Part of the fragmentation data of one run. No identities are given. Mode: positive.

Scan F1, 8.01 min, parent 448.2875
	115.9613/0.06
	133.0951/0.05
	153.0674/0.05
	153.0893/0.06
	154.0515/0.07
	164.0330/0.06
	171.1366/0.04
	174.0736/0.10
	189.0439/0.14
	191.0724/0.04
	196.0839/0.10
	197.0846/0.06
	197.1962/0.06
	205.0824/0.06
	207.0485/0.07
	209.0963/0.06
	218.0968/0.05
	250.9520/0.08
	251.0825/0.07
	277.1497/0.07
	281.1459/0.09
	290.2397/0.05
	303.1108/0.09
	311.2941/0.14
	312.2917/0.10
	320.6837/0.07
	348.1441/0.05
	359.2434/0.08
	360.2455/0.07
	381.2493/0.05
	396.3555/0.05
	413.2771/0.05
	431.3474/0.07
	433.2979/0.08
	446.3459/0.08
	448.2877/1.00

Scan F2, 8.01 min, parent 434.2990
	98.9852/0.34
	126.8260/0.12
	142.0476/0.13
	167.0483/0.12
	179.0022/0.80
	180.0027/0.18
	180.9797/0.43
	182.9925/0.20
	194.9967/0.91
	196.9770/0.48
	197.0111/0.96
	197.9819/0.17
	198.0103/0.22
	198.9924/0.58
	210.9884/0.15
	212.9668/0.13
	213.0071/0.65
	214.0090/0.26
	214.9853/0.37
	217.0032/0.20
	229.0006/0.78
	229.9990/0.49
	231.0154/0.12
	232.0146/0.20
	232.9967/0.36
	247.0101/0.52
	248.0086/0.16
	249.0848/0.24
	267.0813/0.23
	281.1017/0.17
	283.0852/0.26
	297.1026/0.17
	311.2975/0.23
	419.3801/0.26
	432.3664/0.14
	434.3024/1.00

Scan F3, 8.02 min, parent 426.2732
	111.0776/0.02
	113.9751/0.03
	120.8337/0.02
	121.1051/0.02
	133.0871/0.02
	137.0064/0.06
	145.0150/0.03
	149.0314/0.02
	150.0466/0.02
	154.0081/0.02
	155.0190/0.04
	163.0419/0.02
	171.0135/0.04
	171.1379/0.03
	173.0100/0.03
	174.0704/0.03
	175.0768/0.02
	196.0805/0.03
	207.0548/0.04
	227.1965/0.03
	240.1030/0.02
	259.1374/0.02
	311.2998/0.05
	321.1246/0.02
	338.2248/0.05
	350.2364/0.03
	389.3021/0.02
	403.3476/0.02
	406.3159/0.02
	407.3058/0.11
	408.3119/0.05
	409.3035/0.05
	410.2881/0.02
	423.3433/0.02
	424.3421/0.02
	426.2753/1.00

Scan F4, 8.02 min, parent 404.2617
	81.0702/0.03
	83.0888/0.03
	89.0619/0.03
	90.0649/0.03
	95.0884/0.03
	124.9921/0.03
	145.0218/0.04
	153.0028/0.03
	153.0671/0.03
	161.0647/0.05
	163.0259/0.03
	174.0720/0.09
	175.0787/0.03
	181.0409/0.05
	196.0852/0.16
	196.9784/0.04
	198.0848/0.04
	207.0580/0.08
	218.0965/0.07
	219.1068/0.05
	225.0658/0.04
	227.2004/0.03
	233.0698/0.05
	251.0803/0.03
	255.0785/0.04
	263.1367/0.03
	267.2696/0.03
	277.0940/0.04
	283.2625/0.03
	294.2000/0.03
	311.2953/0.23
	312.2979/0.04
	338.2339/0.04
	338.7209/0.03
	360.7354/0.03
	404.2607/1.00

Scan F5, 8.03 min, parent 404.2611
	83.0894/0.04
	89.0593/0.02
	103.0372/0.02
	137.0079/0.02
	161.0642/0.07
	163.0304/0.07
	174.0693/0.08
	177.0402/0.02
	183.0778/0.06
	189.0434/0.06
	195.1304/0.03
	196.0836/0.06
	207.0569/0.07
	218.0344/0.02
	218.0961/0.10
	219.1010/0.05
	227.0699/0.02
	233.0747/0.07
	236.1705/0.02
	240.1101/0.04
	251.0785/0.04
	267.2675/0.08
	277.0972/0.07
	285.2552/0.02
	311.2927/0.11
	316.2166/0.02
	321.1214/0.11
	322.1272/0.02
	329.1993/0.03
	331.8693/0.02
	360.2337/0.05
	364.0815/0.03
	373.7988/0.02
	384.3194/0.02
	387.3235/0.05
	404.2610/1.00

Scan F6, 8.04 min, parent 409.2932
	89.0285/0.04
	109.0996/0.02
	114.9515/0.06
	137.0069/0.03
	156.9954/0.03
	175.9609/0.04
	204.9739/0.04
	208.9614/0.03
	209.1575/0.06
	221.1476/0.04
	222.0261/0.04
	228.1430/0.04
	234.2308/0.06
	242.1471/0.09
	308.7852/0.03
	311.2917/0.09
	312.9395/0.03
	353.1424/0.04
	355.2220/0.03
	363.3122/0.03
	364.2630/0.05
	369.0758/0.04
	369.3299/0.02
	388.3477/0.04
	388.7076/0.03
	389.2906/0.04
	390.2863/0.05
	406.2456/0.03
	406.7525/0.03
	407.1474/0.03
	407.1927/0.12
	407.3011/0.09
	409.2931/1.00

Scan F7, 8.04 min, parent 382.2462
	87.0415/0.03
	111.0323/0.03
	129.0453/0.07
	133.0850/0.03
	139.0524/0.09
	145.0417/0.03
	152.0600/0.03
	161.0676/0.09
	163.0264/0.05
	173.0936/0.03
	174.0756/0.05
	196.0866/0.17
	218.1043/0.04
	226.0661/0.03
	233.0702/0.10
	249.1172/0.03
	251.0812/0.08
	263.1855/0.04
	267.2703/0.05
	277.0968/0.07
	295.1100/0.03
	311.2973/0.26
	312.2988/0.06
	324.2245/0.03
	334.2309/0.03
	338.3333/0.05
	351.7933/0.04
	359.3335/0.03
	360.2371/0.08
	361.2245/0.03
	363.3005/0.03
	363.3257/0.03
	365.1517/0.04
	370.6627/0.03
	380.4570/0.03
	382.2507/1.00

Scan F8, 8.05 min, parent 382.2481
	93.9739/0.02
	107.0321/0.02
	111.0383/0.02
	126.0432/0.02
	143.0187/0.02
	145.0183/0.04
	145.0428/0.01
	145.1024/0.01
	147.1187/0.02
	148.0550/0.01
	152.0596/0.03
	161.0636/0.03
	162.0658/0.02
	163.0268/0.02
	167.0665/0.02
	174.0726/0.06
	181.0447/0.02
	189.0439/0.02
	196.0858/0.11
	205.0916/0.04
	207.0524/0.04
	218.1034/0.02
	233.0679/0.09
	235.0756/0.02
	240.1115/0.05
	249.1206/0.06
	251.0830/0.07
	277.0976/0.05
	311.2925/0.12
	312.2954/0.02
	351.2928/0.02
	360.2356/0.03
	360.8056/0.04
	363.3172/0.02
	365.1442/0.02
	382.2488/1.00

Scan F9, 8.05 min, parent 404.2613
	81.0708/0.02
	125.0371/0.02
	139.0528/0.04
	148.0699/0.02
	152.0588/0.02
	161.0631/0.06
	174.0785/0.02
	181.0363/0.04
	181.1762/0.02
	189.0459/0.03
	196.0878/0.12
	205.0898/0.02
	207.0517/0.09
	218.1046/0.04
	233.0719/0.07
	240.1150/0.08
	251.0795/0.08
	254.0943/0.02
	262.1178/0.04
	263.1286/0.03
	267.2668/0.06
	268.2679/0.03
	277.0919/0.05
	303.1102/0.03
	311.2912/0.18
	312.2959/0.02
	321.1202/0.03
	349.1486/0.05
	356.2533/0.02
	363.2856/0.02
	364.7801/0.02
	365.1401/0.03
	371.1453/0.02
	373.2962/0.07
	387.3117/0.03
	404.2625/1.00

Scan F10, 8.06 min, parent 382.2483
	135.1195/0.02
	145.0200/0.02
	145.0433/0.04
	148.0583/0.01
	152.0595/0.07
	161.0652/0.09
	174.0751/0.07
	181.0458/0.02
	183.0818/0.02
	189.0733/0.01
	190.0479/0.02
	196.0862/0.16
	205.0488/0.01
	206.9446/0.01
	207.0574/0.04
	211.0434/0.01
	218.1000/0.03
	225.1571/0.03
	233.0681/0.04
	234.0689/0.02
	240.1099/0.06
	249.1230/0.02
	251.0787/0.03
	252.0807/0.02
	277.0943/0.07
	303.1186/0.02
	311.2964/0.05
	312.3009/0.02
	321.1146/0.02
	338.3432/0.02
	351.2700/0.02
	360.2357/0.03
	360.7436/0.02
	365.1511/0.03
	365.3015/0.03
	382.2478/1.00

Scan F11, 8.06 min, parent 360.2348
	143.0738/0.02
	144.0704/0.04
	152.0630/0.10
	161.0688/0.08
	178.0727/0.02
	181.0464/0.02
	183.0738/0.04
	184.0824/0.02
	189.0431/0.02
	191.0024/0.03
	196.0919/0.07
	205.0909/0.06
	207.0551/0.06
	210.0946/0.02
	217.0742/0.02
	218.0038/0.02
	218.0979/0.04
	225.1597/0.03
	227.1059/0.09
	227.1960/0.02
	228.0968/0.03
	233.0666/0.05
	251.0805/0.03
	259.1441/0.02
	277.0944/0.05
	281.8759/0.03
	288.2406/0.02
	301.8803/0.02
	311.2953/0.15
	312.3022/0.05
	316.2072/0.04
	321.1236/0.05
	321.8249/0.04
	338.2269/0.05
	358.3748/0.06
	360.2364/1.00

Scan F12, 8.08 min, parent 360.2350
	75.0461/0.02
	96.0862/0.02
	139.0524/0.03
	145.0212/0.04
	148.0606/0.02
	152.0607/0.03
	161.0626/0.03
	163.0275/0.04
	174.0706/0.06
	183.0875/0.02
	189.0402/0.02
	196.0844/0.03
	207.0543/0.06
	218.1007/0.02
	221.1524/0.02
	224.1439/0.02
	227.1037/0.05
	227.2023/0.02
	233.0668/0.08
	242.1421/0.01
	242.8662/0.02
	243.1543/0.02
	244.1488/0.02
	245.2606/0.01
	251.0741/0.04
	252.0882/0.01
	267.2739/0.02
	277.0927/0.06
	311.2898/0.11
	312.3043/0.02
	316.2115/0.02
	321.1255/0.04
	339.2282/0.02
	358.2682/0.02
	358.3665/0.03
	360.2363/1.00

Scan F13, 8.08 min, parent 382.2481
	99.0827/0.02
	124.0452/0.02
	127.0320/0.03
	132.9650/0.02
	152.0624/0.04
	161.0658/0.05
	169.1093/0.02
	174.0748/0.02
	175.0839/0.03
	181.0351/0.02
	189.0436/0.04
	192.9924/0.02
	195.1205/0.02
	196.0855/0.08
	207.0529/0.04
	213.0066/0.02
	218.0897/0.02
	227.1009/0.05
	228.1158/0.02
	232.1211/0.02
	240.1151/0.05
	249.1206/0.04
	251.0852/0.04
	311.2922/0.11
	321.1168/0.03
	338.3483/0.03
	341.3364/0.02
	351.3036/0.02
	360.2967/0.04
	360.7762/0.02
	363.3161/0.03
	364.3302/0.02
	365.3116/0.02
	366.1492/0.03
	371.2512/0.02
	382.2490/1.00

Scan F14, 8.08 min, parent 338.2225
	81.0734/0.03
	83.0881/0.05
	97.0994/0.04
	112.0317/0.03
	138.0846/0.03
	141.0480/0.03
	141.1218/0.03
	171.0344/0.04
	174.0683/0.09
	176.0792/0.04
	183.0886/0.06
	189.0396/0.04
	196.0885/0.11
	197.0886/0.04
	205.0901/0.08
	206.0946/0.04
	207.0582/0.05
	225.0572/0.04
	228.2353/0.05
	233.0688/0.07
	234.0832/0.06
	234.1783/0.04
	251.0903/0.07
	252.0789/0.03
	255.0739/0.04
	277.0988/0.05
	277.2918/0.04
	279.1919/0.03
	285.1269/0.03
	292.8299/0.05
	293.1458/0.05
	305.1255/0.06
	311.3030/0.18
	321.2690/0.04
	336.3000/0.05
	338.2220/1.00

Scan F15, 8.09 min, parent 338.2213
	100.0750/0.02
	111.0792/0.02
	135.0885/0.02
	152.0597/0.02
	153.1223/0.02
	161.0634/0.02
	162.0739/0.03
	171.0356/0.01
	174.0761/0.02
	181.0388/0.02
	181.0797/0.02
	196.0853/0.04
	204.1594/0.02
	205.0872/0.07
	207.0546/0.04
	208.0161/0.02
	216.0914/0.02
	225.0630/0.02
	233.0704/0.05
	235.0689/0.03
	251.0804/0.05
	259.0294/0.02
	273.8778/0.02
	277.0960/0.07
	278.0967/0.02
	279.0870/0.02
	281.0885/0.03
	304.2581/0.02
	311.2943/0.19
	312.3034/0.02
	321.1185/0.06
	321.1625/0.03
	321.2356/0.03
	322.3203/0.02
	335.1289/0.02
	338.2221/1.00

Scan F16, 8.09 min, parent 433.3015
	98.9841/0.10
	119.0870/0.05
	164.9879/0.16
	166.9826/0.07
	171.0123/0.05
	179.0020/0.15
	180.9794/0.05
	182.9948/0.09
	194.9958/0.29
	195.9982/0.05
	196.9777/0.11
	197.0115/0.34
	198.0103/0.11
	198.9897/0.13
	210.9892/0.26
	211.9901/0.09
	213.0070/0.53
	214.0070/0.07
	214.9868/0.32
	216.9993/0.05
	229.0029/0.21
	229.9977/0.06
	231.0053/0.10
	232.0048/0.04
	247.0134/0.23
	249.0842/0.05
	267.0898/0.21
	281.1061/0.07
	283.0898/0.09
	283.2618/0.07
	311.2948/0.21
	312.3050/0.05
	351.1695/0.05
	411.2858/0.05
	431.3537/0.05
	433.2980/1.00

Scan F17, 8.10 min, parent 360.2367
	85.1021/0.06
	133.0836/0.02
	139.0474/0.04
	152.0593/0.03
	161.0642/0.08
	163.0201/0.02
	171.0340/0.02
	174.0723/0.10
	189.0487/0.03
	196.0851/0.02
	218.0919/0.04
	218.7983/0.02
	220.1808/0.02
	226.1570/0.02
	227.1010/0.05
	227.2351/0.01
	233.0718/0.09
	247.2427/0.02
	248.0013/0.02
	251.0452/0.02
	251.0772/0.07
	277.0992/0.03
	293.3043/0.02
	295.1076/0.04
	311.2978/0.19
	312.2990/0.02
	313.2975/0.02
	321.1199/0.07
	323.2446/0.03
	338.2215/0.02
	341.2694/0.01
	341.3465/0.01
	351.2865/0.03
	358.3346/0.02
	358.3600/0.03
	360.2352/1.00

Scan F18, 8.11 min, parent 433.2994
	98.9866/0.05
	115.0755/0.06
	119.0837/0.04
	164.9840/0.16
	179.0012/0.36
	180.0023/0.07
	180.9839/0.17
	182.9978/0.04
	194.9933/0.17
	195.9948/0.07
	196.9777/0.10
	197.0129/0.28
	197.9750/0.04
	198.0130/0.10
	198.9942/0.13
	200.9843/0.06
	210.9920/0.08
	213.0067/0.29
	214.0066/0.12
	214.9880/0.19
	217.0027/0.06
	229.0004/0.33
	229.9979/0.05
	230.9953/0.06
	231.0167/0.06
	232.9955/0.08
	247.0131/0.13
	267.0930/0.07
	281.1026/0.05
	283.0873/0.06
	311.2916/0.10
	342.2089/0.04
	349.2108/0.05
	415.2123/0.04
	431.3685/0.07
	433.2986/1.00

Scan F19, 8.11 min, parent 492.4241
	99.1125/0.06
	121.0183/0.08
	136.9855/0.04
	137.0091/0.39
	139.0038/0.08
	153.0040/0.25
	155.0198/0.23
	169.0470/0.06
	171.0110/0.33
	172.0160/0.07
	173.0232/0.05
	187.1096/0.04
	190.9742/0.04
	205.1095/0.06
	226.1140/0.05
	265.2457/0.04
	311.2974/0.34
	312.2964/0.15
	339.3058/0.05
	347.3099/0.06
	351.0123/0.06
	391.3057/0.10
	407.2990/0.05
	458.2108/0.05
	473.2022/0.04
	473.3931/0.06
	474.4271/0.06
	475.2386/0.05
	475.3227/0.06
	475.4004/1.00
	476.4054/0.53
	477.4017/0.14
	478.4059/0.04
	488.2844/0.05
	489.2805/0.04
	489.3828/0.05

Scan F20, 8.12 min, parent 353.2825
	75.0268/0.11
	77.0064/0.06
	79.0234/0.03
	89.0426/0.03
	95.0156/0.09
	96.0145/0.03
	99.0604/0.03
	111.1197/0.03
	112.0636/0.02
	113.0790/0.07
	113.1381/0.03
	117.0729/0.15
	129.0729/0.03
	131.0919/0.07
	135.0844/0.03
	143.0871/0.03
	146.0361/0.02
	147.0821/0.05
	148.0850/0.03
	149.0921/0.03
	167.1070/0.03
	167.1331/0.04
	175.1506/0.02
	191.0775/0.03
	253.2862/0.03
	260.0109/0.02
	311.3004/0.03
	313.2942/0.30
	314.2948/0.03
	331.3041/1.00
	332.3084/0.27
	333.3051/0.03
	337.1314/0.03
	339.1773/0.02
	349.3095/0.14
	353.2857/0.40

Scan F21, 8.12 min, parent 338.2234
	111.1124/0.02
	123.0840/0.02
	135.1175/0.03
	152.0574/0.03
	161.0656/0.02
	163.0288/0.03
	174.0747/0.05
	175.0816/0.03
	181.0836/0.02
	182.9211/0.02
	183.0752/0.05
	189.0410/0.05
	196.0896/0.03
	198.0830/0.03
	205.0952/0.12
	207.0541/0.02
	225.0691/0.02
	233.0666/0.03
	249.1406/0.02
	251.0790/0.04
	259.0909/0.02
	274.8247/0.02
	277.0986/0.06
	281.0974/0.03
	284.6938/0.02
	294.1981/0.03
	295.1113/0.02
	297.3405/0.03
	298.3088/0.02
	303.3140/0.02
	304.3084/0.02
	311.2950/0.11
	311.8536/0.03
	312.3061/0.04
	321.3103/0.02
	338.2234/1.00

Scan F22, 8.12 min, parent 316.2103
	118.0736/0.05
	139.1110/0.05
	148.0591/0.07
	149.0211/0.04
	153.1298/0.05
	160.0578/0.06
	161.0635/0.14
	163.0264/0.16
	183.0782/0.38
	189.0188/0.06
	195.1461/0.05
	207.0549/0.06
	209.1194/0.05
	251.0693/0.10
	254.7212/0.05
	277.0911/0.12
	292.8400/0.05
	295.2764/0.04
	311.2896/0.11
	312.3044/0.16
	314.3312/0.09
	316.2093/1.00

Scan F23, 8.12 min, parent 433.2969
	97.1047/0.04
	98.9837/0.07
	164.9847/0.14
	179.0005/0.40
	180.0063/0.05
	180.9767/0.14
	194.9941/0.38
	196.9742/0.16
	197.0101/0.27
	198.0122/0.07
	198.9917/0.21
	199.9863/0.04
	210.9904/0.16
	211.9946/0.04
	213.0076/0.26
	214.0085/0.06
	214.9900/0.07
	215.0277/0.06
	229.0020/0.26
	230.0005/0.05
	231.0007/0.08
	232.9998/0.05
	247.0126/0.07
	249.0079/0.04
	249.0775/0.06
	265.0679/0.04
	267.0951/0.06
	268.0905/0.04
	269.0904/0.04
	281.1101/0.11
	282.1074/0.06
	283.0754/0.04
	297.0940/0.05
	311.2923/0.06
	367.1838/0.06
	433.2968/1.00

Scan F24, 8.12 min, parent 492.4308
	97.0645/0.04
	99.0814/0.03
	120.9123/0.05
	121.0143/0.14
	137.0098/0.24
	153.0045/0.24
	155.0003/0.05
	155.0202/0.10
	171.0128/0.28
	172.0098/0.06
	189.0252/0.05
	195.1420/0.04
	205.0513/0.04
	223.1193/0.15
	239.1156/0.14
	240.1050/0.06
	241.1086/0.06
	257.8931/0.03
	263.0238/0.03
	270.9947/0.03
	283.2733/0.04
	285.6918/0.05
	311.2949/0.25
	312.2896/0.08
	330.3204/0.04
	332.2828/0.03
	334.3157/0.04
	391.3040/0.09
	392.2759/0.04
	408.3082/0.04
	457.3756/0.04
	458.8576/0.04
	475.0491/0.08
	475.4009/1.00
	476.4000/0.34
	477.4030/0.20

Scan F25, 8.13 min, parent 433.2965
	98.9848/0.07
	164.9869/0.06
	169.0340/0.03
	179.0028/0.15
	180.0025/0.02
	180.9781/0.08
	181.0065/0.02
	182.9941/0.06
	194.9980/0.13
	195.9992/0.06
	196.9723/0.07
	197.0116/0.21
	198.0107/0.03
	198.9918/0.11
	199.9845/0.02
	210.9878/0.09
	211.9923/0.04
	213.0045/0.16
	214.0069/0.06
	214.9872/0.14
	228.9984/0.12
	230.0023/0.03
	231.0148/0.02
	232.9996/0.05
	247.0094/0.08
	249.0817/0.02
	267.0930/0.07
	281.1080/0.02
	283.0869/0.05
	284.0840/0.03
	311.2965/0.03
	351.1819/0.03
	415.2596/0.02
	431.2891/0.02
	431.3550/0.03
	433.2974/1.00

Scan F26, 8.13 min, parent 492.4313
	85.0983/0.06
	103.0341/0.06
	121.0114/0.11
	122.0130/0.05
	137.0068/0.12
	138.0072/0.11
	139.0218/0.05
	153.0053/0.22
	155.0200/0.19
	157.0282/0.08
	158.0187/0.04
	161.1403/0.05
	168.1054/0.06
	171.0139/0.36
	172.0113/0.04
	173.0062/0.06
	205.1075/0.07
	207.1230/0.06
	218.0957/0.04
	232.1286/0.05
	239.1141/0.24
	257.0208/0.04
	265.2053/0.07
	270.1566/0.07
	276.7899/0.08
	307.1811/0.05
	311.2932/0.21
	391.3014/0.05
	433.3283/0.05
	457.3888/0.06
	458.3934/0.05
	474.4110/0.08
	475.4011/1.00
	476.4002/0.33
	477.4118/0.21
	489.3273/0.07

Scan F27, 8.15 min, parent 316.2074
	75.0256/0.07
	97.0931/0.07
	105.0678/0.07
	111.1137/0.08
	121.1016/0.05
	160.0893/0.10
	163.0260/0.06
	181.0398/0.08
	183.0786/0.21
	183.1761/0.06
	189.0418/0.12
	207.0645/0.10
	208.0578/0.07
	233.0652/0.07
	250.1458/0.08
	251.0781/0.17
	255.0807/0.08
	277.0958/0.15
	287.0245/0.08
	311.2982/0.11
	314.3083/0.07
	316.2059/1.00

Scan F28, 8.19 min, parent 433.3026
	89.0589/0.03
	98.9839/0.07
	169.0355/0.03
	176.9877/0.03
	178.9657/0.04
	179.0021/0.13
	179.9988/0.04
	180.9801/0.15
	182.9964/0.04
	194.9974/0.24
	195.9966/0.06
	196.9745/0.04
	197.0150/0.16
	198.0101/0.06
	198.9898/0.13
	205.1245/0.03
	210.9886/0.08
	213.0072/0.19
	214.9859/0.08
	215.9881/0.04
	216.9851/0.04
	229.0029/0.20
	230.0012/0.03
	231.0012/0.04
	247.0106/0.05
	249.0824/0.05
	267.0952/0.04
	268.0946/0.03
	269.0896/0.03
	281.1037/0.06
	283.0838/0.04
	299.0850/0.03
	311.2954/0.29
	312.2964/0.09
	430.3673/0.05
	433.3000/1.00

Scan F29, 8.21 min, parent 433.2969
	81.0674/0.03
	98.9857/0.13
	119.0851/0.03
	164.9855/0.08
	165.9818/0.02
	167.0719/0.04
	178.9999/0.14
	180.0018/0.04
	180.9809/0.11
	181.9812/0.03
	194.9977/0.20
	195.9943/0.03
	196.9747/0.06
	197.0110/0.19
	198.0098/0.07
	198.9921/0.12
	210.9914/0.09
	213.0070/0.20
	214.0107/0.08
	214.9866/0.09
	216.9872/0.07
	217.0125/0.04
	229.0006/0.26
	230.0036/0.03
	231.0134/0.03
	232.0133/0.04
	232.9989/0.03
	247.0128/0.09
	248.0171/0.06
	267.0909/0.13
	281.1008/0.08
	283.0782/0.04
	311.2952/0.54
	312.2981/0.07
	417.3560/0.05
	433.2980/1.00

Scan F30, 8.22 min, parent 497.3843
	95.0880/0.05
	98.9844/0.05
	121.0080/0.07
	125.0951/0.04
	129.0738/0.04
	137.0069/0.13
	138.0053/0.08
	139.0235/0.06
	153.0904/0.05
	159.1177/0.05
	171.0115/0.24
	171.0770/0.04
	172.0191/0.08
	175.0063/0.05
	190.1648/0.05
	203.1359/0.06
	206.1084/0.05
	223.1149/0.04
	264.1036/0.05
	265.1480/0.04
	283.1767/0.04
	291.2010/0.04
	372.8170/0.04
	379.2710/0.05
	431.0676/0.04
	436.3148/0.04
	475.4000/0.15
	476.3920/0.10
	477.4028/0.17
	478.3830/0.11
	479.1651/0.05
	481.2205/0.05
	483.3300/0.04
	494.3647/0.05
	494.5672/0.07
	497.3834/1.00

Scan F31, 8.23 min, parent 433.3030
	98.9847/0.08
	153.0040/0.03
	164.9865/0.14
	179.0007/0.24
	180.0005/0.05
	180.9822/0.09
	181.9790/0.04
	182.9927/0.06
	194.9965/0.17
	196.9762/0.06
	197.0118/0.35
	198.0147/0.03
	198.9920/0.11
	200.9861/0.03
	210.9909/0.05
	211.9903/0.04
	213.0069/0.28
	214.0053/0.05
	214.9844/0.17
	215.9850/0.03
	217.0046/0.04
	229.0022/0.25
	230.0031/0.05
	232.9961/0.05
	247.0130/0.08
	249.0154/0.04
	265.0740/0.03
	267.0892/0.07
	281.1061/0.08
	311.2944/0.32
	312.2964/0.06
	415.2608/0.05
	416.2607/0.03
	417.3604/0.03
	431.3793/0.03
	433.2988/1.00

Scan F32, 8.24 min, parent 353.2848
	75.0263/0.04
	76.0271/0.03
	77.0060/0.10
	89.0407/0.06
	95.0169/0.11
	95.0839/0.02
	99.0631/0.06
	113.0787/0.10
	117.0729/0.13
	131.0886/0.11
	147.0850/0.08
	245.2295/0.02
	295.2821/0.04
	313.2616/0.04
	313.2911/0.18
	314.2952/0.05
	331.3031/1.00
	332.3046/0.21
	333.3112/0.03
	349.3126/0.12
	351.1878/0.03
	353.2832/0.39

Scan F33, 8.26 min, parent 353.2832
	75.0251/0.05
	77.0061/0.15
	79.0204/0.02
	81.0720/0.06
	85.1020/0.03
	87.0298/0.02
	89.0426/0.05
	95.0155/0.14
	97.1056/0.05
	99.0636/0.10
	101.0423/0.05
	111.1173/0.03
	113.0617/0.02
	115.0568/0.04
	117.0760/0.07
	121.0732/0.02
	127.0917/0.03
	131.0892/0.15
	132.0963/0.04
	135.0834/0.04
	139.0934/0.02
	145.1059/0.03
	147.0838/0.08
	149.1020/0.06
	153.1659/0.02
	207.2105/0.03
	295.2796/0.08
	312.3268/0.04
	313.2944/0.35
	314.2981/0.05
	329.2879/0.03
	331.2398/0.03
	331.3025/1.00
	332.3083/0.28
	349.3144/0.15
	353.2842/0.78

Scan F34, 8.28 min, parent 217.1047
	117.9692/0.04
	177.1343/0.11
	198.1340/0.06
	200.1260/0.10
	204.1577/0.07
	210.9223/0.07
	217.1058/1.00

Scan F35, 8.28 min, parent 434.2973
	98.9836/0.28
	133.0156/0.07
	164.9857/0.33
	179.0017/0.56
	180.0007/0.21
	180.9803/0.48
	182.9950/0.11
	194.9963/0.84
	195.9915/0.12
	196.9767/0.26
	197.0098/0.94
	198.0096/0.24
	198.9908/0.58
	199.9886/0.09
	200.9921/0.08
	210.9908/0.37
	213.0064/1.00
	214.0070/0.14
	214.9867/0.37
	215.9828/0.08
	217.0049/0.08
	229.0017/0.72
	230.0041/0.33
	230.9991/0.08
	232.9995/0.10
	247.0143/0.42
	248.0142/0.11
	265.0714/0.10
	267.0906/0.45
	281.1003/0.16
	283.0872/0.17
	301.0974/0.11
	311.2941/0.23
	317.0870/0.08
	432.2790/0.11
	434.3013/1.00

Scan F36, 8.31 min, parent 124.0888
	83.0350/0.03
	124.0865/1.00

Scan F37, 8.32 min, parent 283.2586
	86.0980/0.53
	95.0891/1.00
	133.0831/0.53
	142.1241/0.43
	173.1052/0.45
	181.1402/0.38
	196.0862/0.45
	204.0475/0.65
	221.0982/0.60
	221.1497/0.58
	240.1297/0.43
	240.2727/0.50
	248.2420/0.45
	254.1424/0.57
	254.8605/0.57
	261.9373/0.47

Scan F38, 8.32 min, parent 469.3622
	133.0831/0.47
	151.0208/0.39
	151.0831/0.56
	164.9847/0.33
	169.0374/0.36
	172.0358/0.40
	183.1337/0.43
	185.0975/0.32
	196.9723/0.42
	211.9917/0.33
	213.0112/0.37
	225.1232/0.31
	235.9601/0.33
	239.0863/0.40
	244.1809/0.49
	248.0060/0.31
	273.2249/0.32
	304.2130/0.33
	335.3328/0.43
	356.2683/0.44
	389.2851/0.39
	404.8533/0.35
	422.3618/0.39
	433.3019/0.44
	434.2951/0.53
	436.3041/0.35
	443.3511/0.36
	450.2967/0.50
	451.0826/0.32
	453.4036/0.40
	466.3604/0.35
	466.4888/0.36
	466.5332/0.36
	467.3708/1.00
	467.5443/0.69
	467.8459/0.32

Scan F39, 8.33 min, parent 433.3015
	98.9840/0.09
	164.9859/0.07
	179.0025/0.21
	180.0006/0.05
	180.9790/0.17
	181.9834/0.04
	182.9938/0.07
	194.9948/0.15
	195.9946/0.04
	196.9787/0.09
	197.0117/0.26
	197.9691/0.04
	198.0091/0.06
	198.9930/0.13
	199.9862/0.03
	210.9903/0.13
	211.9938/0.03
	213.0071/0.22
	214.0098/0.10
	214.9883/0.15
	215.9873/0.05
	216.9852/0.04
	229.0042/0.29
	230.0019/0.07
	230.9961/0.04
	232.9917/0.04
	267.0853/0.04
	279.0943/0.03
	281.1030/0.12
	283.0868/0.07
	284.0885/0.03
	297.0995/0.04
	301.1007/0.03
	351.1855/0.04
	431.3249/0.04
	433.2963/1.00

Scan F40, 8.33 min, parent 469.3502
	134.1045/0.03
	137.0092/0.12
	141.0283/0.04
	153.0022/0.04
	171.0150/0.14
	171.1332/0.04
	183.1557/0.06
	186.1485/0.03
	194.9404/0.05
	196.9853/0.03
	199.1304/0.04
	203.0311/0.03
	211.1313/0.04
	221.1006/0.04
	239.0547/0.03
	281.0989/0.04
	304.7261/0.04
	329.2657/0.04
	365.1582/0.04
	367.3117/0.04
	379.3045/0.04
	389.2494/0.04
	407.3638/0.05
	422.2976/0.03
	423.3332/0.09
	433.3022/0.05
	434.3068/0.06
	449.3812/0.04
	450.3292/0.04
	466.5260/0.09
	467.2635/0.04
	467.3308/0.04
	467.3731/0.10
	467.4294/0.04
	467.5373/0.17
	469.3534/1.00

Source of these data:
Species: Homo sapiens
MS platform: maXis impact HD
Study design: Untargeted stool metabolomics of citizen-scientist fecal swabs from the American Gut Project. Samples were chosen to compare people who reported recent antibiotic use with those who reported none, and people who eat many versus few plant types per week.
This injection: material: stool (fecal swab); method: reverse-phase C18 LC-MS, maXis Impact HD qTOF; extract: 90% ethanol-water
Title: American Gut Phase 1 - Metabolomics
